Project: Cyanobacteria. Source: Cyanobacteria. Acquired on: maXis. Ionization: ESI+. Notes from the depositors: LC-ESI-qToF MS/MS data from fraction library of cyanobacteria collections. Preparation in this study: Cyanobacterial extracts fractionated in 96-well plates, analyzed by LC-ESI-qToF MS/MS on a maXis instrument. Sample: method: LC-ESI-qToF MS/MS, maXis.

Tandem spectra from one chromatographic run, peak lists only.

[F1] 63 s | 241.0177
97.9932 55
99.8618 55
105.0280 80
109.0968 58
129.0494 67
143.8999 67
145.9867 64
152.9471 94
153.9628 73
160.9697 80
161.9458 69
162.9733 999
163.9738 120
164.9732 84
165.8976 56
167.0634 56
179.1532 61
180.9236 59
180.9822 468
181.0521 103
181.9825 70
192.9790 64
197.9594 61
198.9997 64
206.9893 66
208.9495 55
220.9725 76
224.1581 58
239.0264 55
239.0848 76

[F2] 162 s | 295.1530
101.0014 98
109.0985 52
120.0880 62
129.0738 73
135.0816 56
137.0875 50
137.9463 62
138.9673 55
142.1239 55
160.1324 166
161.0247 57
161.1358 51
164.9832 54
165.0471 60
181.0113 51
182.0893 68
207.0344 57
212.0265 68
219.0530 61
219.0987 999
220.1022 77
221.0486 51
221.1019 55
223.1276 60
225.0431 54
229.0824 56
229.1547 62
237.1089 179
245.0628 54
249.1861 56
250.1420 54
255.0228 61
264.0981 66
273.0936 59
273.1495 66
293.2144 168

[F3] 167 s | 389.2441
98.9784 93
109.1027 87
133.1030 146
135.1133 228
136.9721 136
141.9200 82
161.0972 159
165.0165 93
166.9960 98
178.0967 85
179.1058 336
191.0399 92
195.0979 133
197.1170 999
203.1017 97
205.0574 84
205.1574 90
219.1326 82
247.0953 87
254.0761 95
273.1035 87
279.1253 90
290.1068 93
291.1381 115
294.0968 141
299.0899 82
308.9724 85
319.1465 92
323.1551 92
323.6526 95
326.1924 85
331.1075 98
353.1511 202
374.2173 115
387.0998 85
387.1779 161

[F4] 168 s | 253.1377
97.8727 234
109.0963 234
117.0714 280
121.0297 285
131.8537 255
133.0968 285
134.1049 270
137.0930 290
140.1827 250
149.0279 234
151.0083 296
160.0438 234
161.0979 260
161.1307 250
177.0914 372
185.1174 341
190.0480 234
192.0367 280
192.0808 234
193.0491 265
193.0812 999
195.0934 290
198.0733 285
200.8559 255
205.1031 234
207.0718 255
212.0930 255
213.1121 234
222.0764 265
222.1030 245
228.0834 270
233.0907 270
234.0731 260
235.0667 234
235.1251 275
251.1239 581

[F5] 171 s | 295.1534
79.9308 74
101.0020 101
105.0726 65
111.0445 68
121.1034 55
123.0790 57
127.0582 68
138.1147 54
148.0857 58
153.0968 52
157.1069 55
160.1329 98
167.0758 54
168.0986 57
169.1038 54
176.0682 59
178.9982 52
182.8824 54
190.0784 54
195.1047 62
197.1256 55
209.0870 123
215.0452 60
219.0983 999
220.1026 68
223.0742 60
225.1119 60
231.0688 65
233.0910 59
235.1281 58
237.1094 61
269.0701 61
279.1590 54
293.1392 88
293.2432 96
295.1522 77

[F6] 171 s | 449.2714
107.0874 103
109.0994 207
125.0600 80
132.0550 78
134.1074 81
149.1216 83
180.0675 88
193.0860 108
195.1186 91
197.1155 149
202.1316 85
208.0925 85
219.0932 103
221.0813 83
226.0565 83
229.0886 81
253.1041 999
254.1052 180
255.1160 111
310.1229 89
316.0894 95
328.1146 88
333.1335 119
347.0644 83
355.1524 99
371.1823 81
386.6771 83
389.1933 81
390.1969 146
400.1765 150
407.6918 92
408.2063 97
410.1870 85
430.1495 116
431.1999 114
447.2080 153

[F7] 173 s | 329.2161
137.0525 218
149.0899 275
157.0986 227
158.0011 223
159.1197 257
163.1454 240
168.9148 218
173.0962 218
177.0878 266
189.0644 227
193.0873 249
197.0832 227
203.1089 441
209.1300 231
211.0655 218
213.1262 358
225.1118 257
227.0328 236
231.1382 353
233.0722 231
251.1252 367
253.1015 672
260.8390 227
261.1895 240
263.1228 279
270.0959 284
271.1714 999
272.1308 231
272.1721 319
279.1151 292
286.1206 240
291.1082 218
295.1674 244
296.1783 227
313.1783 358
327.1690 510

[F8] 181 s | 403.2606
107.0874 194
109.1012 171
137.0572 200
137.0945 143
153.0894 151
161.1561 143
163.1083 148
171.1153 146
185.0959 148
197.0429 157
201.0253 171
213.0827 157
220.1501 148
225.1148 174
229.1178 231
231.0627 143
233.1160 154
242.1060 143
248.1035 157
250.1201 146
261.1542 371
281.1570 171
291.1245 143
299.1243 148
325.1460 248
326.1599 148
327.1909 188
329.1728 999
336.1295 174
345.1682 508
347.1507 148
357.0374 157
385.2294 206
386.2466 168
401.1182 203
401.1882 517

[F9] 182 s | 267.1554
47.0420 416
57.0656 375
121.0637 458
123.1156 383
127.1119 433
131.0824 408
145.0714 533
146.0438 458
164.0157 383
167.0550 508
167.0826 425
171.0110 375
173.0757 375
173.1045 441
178.9101 425
179.1045 433
181.0888 425
182.0757 408
184.0629 375
185.1166 391
188.0668 391
189.0588 391
189.1282 408
191.1029 375
192.0697 383
197.1009 466
209.0838 574
211.0914 483
216.0851 408
223.2077 466
224.1422 375
237.1001 491
247.1251 383
249.1953 641
257.0887 375
265.1422 999

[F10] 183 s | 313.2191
109.0985 348
113.0753 262
119.0826 315
129.0615 282
133.0638 496
143.0841 238
153.0919 258
163.0692 368
169.0988 360
171.0800 217
181.0984 262
186.1374 221
193.0998 364
194.0748 221
197.0973 221
205.1164 250
207.1193 229
213.1245 422
216.0883 225
217.1236 356
219.1404 233
231.1362 221
237.1099 999
244.1457 225
245.0941 225
255.0191 242
265.1054 250
274.1042 295
277.1565 217
279.1085 274
279.1570 336
281.1003 225
282.1176 217
284.1147 225
297.1166 270
297.1783 545

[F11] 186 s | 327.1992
65.9066 558
95.0498 644
97.0811 580
107.0896 558
119.0306 537
120.9949 526
124.9896 494
129.0694 526
144.0858 569
145.1039 698
147.1308 494
159.1189 558
167.0373 494
173.1389 569
189.0510 494
189.1277 590
209.0198 526
209.1057 494
216.0563 515
235.1160 569
240.0669 515
246.0861 494
249.0263 515
249.1739 505
251.0907 548
257.1140 601
260.0525 505
265.1464 999
269.1437 526
269.1879 569
278.1588 558
293.1998 612
305.1470 601
318.1344 537
325.1112 526
325.1577 934

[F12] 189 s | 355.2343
127.1122 673
133.1138 564
135.0749 505
136.0806 534
137.0527 495
137.0947 445
138.1008 514
151.0404 584
151.1089 445
170.0602 613
175.0769 475
175.1085 445
177.0627 613
183.0842 514
195.1383 485
197.1254 613
200.1602 544
204.0930 475
206.0965 505
207.0864 593
207.1177 475
217.1312 475
219.1387 455
222.9288 475
227.1351 475
253.1351 435
254.1113 475
279.1222 455
279.1715 514
295.1693 514
321.0946 455
335.2439 643
339.2076 445
353.1079 604
353.1810 999
353.2366 524
